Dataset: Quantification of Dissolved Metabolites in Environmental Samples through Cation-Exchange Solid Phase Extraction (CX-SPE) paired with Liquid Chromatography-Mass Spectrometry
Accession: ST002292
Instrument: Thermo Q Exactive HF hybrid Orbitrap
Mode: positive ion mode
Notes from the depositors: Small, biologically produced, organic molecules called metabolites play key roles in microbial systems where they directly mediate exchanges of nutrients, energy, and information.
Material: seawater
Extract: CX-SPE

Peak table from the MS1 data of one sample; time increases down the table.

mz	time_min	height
273.147	4.19	1.9e4
252.137	4.19	1.9e4
105.034	4.19	1.8e4
385.197	4.19	1.6e4
193.159	4.19	1.5e4
85.040	4.22	1.4e4
140.046	4.23	1.8e4
396.109	4.25	3.0e4
227.267	4.25	2.2e4
436.343	4.25	1.8e4
101.080	4.25	1.8e4
358.234	4.25	1.8e4
102.055	4.25	1.6e4
176.001	4.27	2.4e4
97.051	4.27	1.9e4
215.088	4.27	1.9e4
115.051	4.27	1.9e4
536.165	4.27	1.8e4
237.123	4.27	1.8e4
108.045	4.27	1.8e4
98.084	4.27	1.8e4
439.211	4.27	1.6e4
344.228	4.27	1.5e4
140.118	4.30	2.8e4
117.103	4.30	2.4e4
91.042	4.30	2.2e4
143.118	4.30	1.7e4
370.234	4.30	1.6e4
126.086	4.31	3.2e4
155.087	4.31	2.9e4
167.118	4.31	2.2e4
283.165	4.31	1.6e4
194.129	4.31	1.6e4
550.709	4.33	2.2e4
166.080	4.33	1.7e4
105.070	4.33	1.5e4
167.082	4.34	2.1e4
207.124	4.34	1.8e4
319.055	4.34	1.8e4
352.260	4.34	1.5e4
312.276	4.36	5.1e4
209.154	4.36	3.5e4
146.081	4.36	3.3e4
126.078	4.36	3.1e4
179.064	4.36	2.0e4
181.109	4.36	1.8e4
251.223	4.36	1.7e4
708.512	4.36	1.6e4
216.066	4.36	1.5e4
217.089	4.36	1.5e4
656.253	4.38	5.7e4
474.144	4.38	3.0e4
227.264	4.38	2.2e4
140.107	4.38	2.2e4
430.019	4.38	2.2e4
101.108	4.38	1.8e4
86.097	4.38	1.8e4
371.327	4.38	1.8e4
406.057	4.38	1.8e4
174.112	4.38	1.6e4
188.128	4.38	1.6e4
288.290	4.39	5.1e4
179.118	4.39	2.8e4
461.139	4.39	2.7e4
256.264	4.39	2.1e4
370.186	4.39	1.6e4
398.994	4.41	2.2e4
103.956	4.41	1.6e4
119.086	4.41	1.5e4
251.985	4.42	1.6e4
318.300	4.44	2.5e4
145.097	4.44	2.3e4
445.667	4.44	2.0e4
177.113	4.44	1.7e4
410.374	4.44	1.7e4
657.255	4.44	1.6e4
226.211	4.44	1.6e4
411.260	4.45	3.1e4
158.097	4.45	2.6e4
67.030	4.45	2.4e4
164.107	4.49	2.3e4
225.033	4.49	1.7e4
289.176	4.49	1.7e4
108.056	4.49	1.4e4
209.013	4.50	1.8e4
164.118	4.50	1.6e4
475.143	4.50	1.6e4
717.127	4.52	1.6e4
189.020	4.53	1.7e4
416.021	4.53	1.4e4
181.033	4.55	1.8e4
218.211	4.55	1.8e4
422.203	4.55	1.7e4
135.102	4.55	1.6e4
141.102	4.56	2.0e4
153.066	4.56	1.7e4
503.124	4.58	7.0e4
340.123	4.58	2.6e4
252.940	4.58	2.2e4
445.666	4.58	2.1e4
302.139	4.58	1.7e4
354.337	4.58	1.6e4
86.097	4.58	1.6e4
204.124	4.58	1.6e4
430.019	4.60	2.5e4
416.215	4.60	1.8e4
172.097	4.60	1.4e4
392.191	4.60	1.4e4
167.045	4.61	4.0e4
369.101	4.61	2.1e4
391.190	4.61	2.0e4
82.945	4.61	1.9e4
436.343	4.61	1.6e4
506.206	4.63	2.9e4
251.055	4.63	2.8e4
428.384	4.63	1.9e4
191.129	4.63	1.3e4
82.049	4.64	1.9e4
370.186	4.64	1.7e4
406.056	4.64	1.6e4
216.124	4.64	1.5e4
170.118	4.66	2.6e4
245.079	4.67	2.8e4
240.142	4.67	2.2e4
452.322	4.67	2.0e4
382.201	4.67	1.9e4
328.202	4.67	1.9e4
105.034	4.67	1.8e4
131.082	4.69	2.2e4
227.261	4.69	2.2e4
241.003	4.69	1.6e4
117.066	4.71	5.7e4
120.102	4.71	2.2e4
383.134	4.71	2.0e4
352.047	4.71	2.0e4
95.050	4.71	1.8e4
112.062	4.72	8.0e4
100.087	4.72	2.4e4
149.060	4.72	1.7e4
384.157	4.74	3.5e4
358.162	4.74	2.9e4
493.327	4.74	2.2e4
464.993	4.74	2.2e4
439.211	4.74	2.1e4
410.374	4.74	1.8e4
261.160	4.74	1.7e4
140.959	4.74	1.5e4
224.100	4.75	2.8e4
505.120	4.75	2.8e4
209.129	4.75	2.2e4
225.123	4.75	2.0e4
167.118	4.75	1.8e4
308.197	4.75	1.8e4
242.285	4.75	1.7e4
180.113	4.75	1.7e4
422.203	4.75	1.7e4
616.223	4.75	1.6e4
106.065	4.75	1.5e4
294.033	4.77	3.7e4
226.053	4.77	2.5e4
150.091	4.77	2.3e4
61.062	4.77	2.1e4
251.223	4.77	2.1e4
226.211	4.77	2.0e4
209.013	4.77	1.9e4
108.081	4.77	1.8e4
384.978	4.77	1.8e4
152.118	4.77	1.7e4
252.138	4.77	1.6e4
78.956	4.78	2.4e4
163.087	4.78	1.7e4
220.170	4.80	2.2e4
410.183	4.80	2.2e4
134.097	4.80	2.1e4
251.985	4.80	1.9e4
158.118	4.80	1.9e4
381.110	4.80	1.7e4
405.135	4.81	3.3e4
403.234	4.81	2.4e4
416.215	4.81	2.2e4
115.123	4.81	2.1e4
252.940	4.81	1.8e4
358.234	4.81	1.7e4
193.159	4.81	1.7e4
274.093	4.83	3.2e4
145.097	4.83	2.0e4
370.234	4.83	1.9e4
354.337	4.83	1.8e4
100.040	4.83	1.7e4
506.040	4.85	3.1e4
445.667	4.85	2.3e4
370.186	4.85	2.1e4
194.129	4.85	1.9e4
436.343	4.85	1.9e4
428.384	4.85	1.7e4
181.034	4.85	1.6e4
657.255	4.85	1.6e4
416.373	4.85	1.5e4
127.050	4.86	3.8e4
104.107	4.86	2.3e4
